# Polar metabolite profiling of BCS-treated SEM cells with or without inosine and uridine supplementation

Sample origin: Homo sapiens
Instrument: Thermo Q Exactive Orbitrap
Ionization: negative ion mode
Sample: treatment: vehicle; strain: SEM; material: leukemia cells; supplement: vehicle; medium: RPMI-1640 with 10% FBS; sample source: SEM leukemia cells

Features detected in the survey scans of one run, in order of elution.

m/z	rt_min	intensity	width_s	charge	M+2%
240.871	15.07	2.1e4	14	-	-
100.012	15.09	2.6e4	50	-	-
179.036	15.09	2.2e4	8	-	-
261.061	15.09	1.9e4	7	-	-
413.958	15.11	2.3e5	25	-	-
112.989	15.11	2.2e5	6	-	-
822.931	15.11	7.3e4	16	1	-
488.937	15.11	3.5e4	23	-	-
127.078	15.11	2.8e4	21	-	-
206.047	15.11	2.2e4	11	-	-
260.918	15.11	2.2e4	31	-	-
275.006	15.11	1.9e4	7	-	-
219.969	15.11	1.9e4	11	-	-
258.921	15.13	1.5e5	226	-	-
322.980	15.13	1.3e5	31	1	-
153.993	15.13	3.9e4	42	-	-
102.742	15.13	3.4e4	24	-	-
127.041	15.13	3.1e4	14	-	-
336.869	15.13	2.7e4	11	-	-
355.042	15.13	2.6e4	11	-	-
99.020	15.13	2.5e4	18	-	-
156.956	15.13	1.8e4	10	-	-
212.974	15.15	1.4e5	24	-	-
806.936	15.15	7.1e4	23	1	31
401.036	15.15	3.7e4	69	-	-
410.740	15.15	3.5e4	23	-	-
207.030	15.15	2.3e4	24	-	-
166.052	15.15	1.9e4	25	-	-
167.977	15.17	1.0e5	19	1	-
510.886	15.17	9.4e4	23	1	-
74.994	15.17	4.6e4	263	-	-
411.180	15.17	4.2e4	17	-	-
173.046	15.17	3.0e4	29	-	-
138.943	15.17	2.7e4	46	-	-
126.987	15.17	2.6e4	17	-	-
151.041	15.17	2.6e4	63	-	-
156.003	15.17	2.0e4	10	-	-
223.029	15.17	1.9e4	11	-	-
138.021	15.19	4.6e5	42	-	-
432.942	15.19	6.7e4	18	-	-
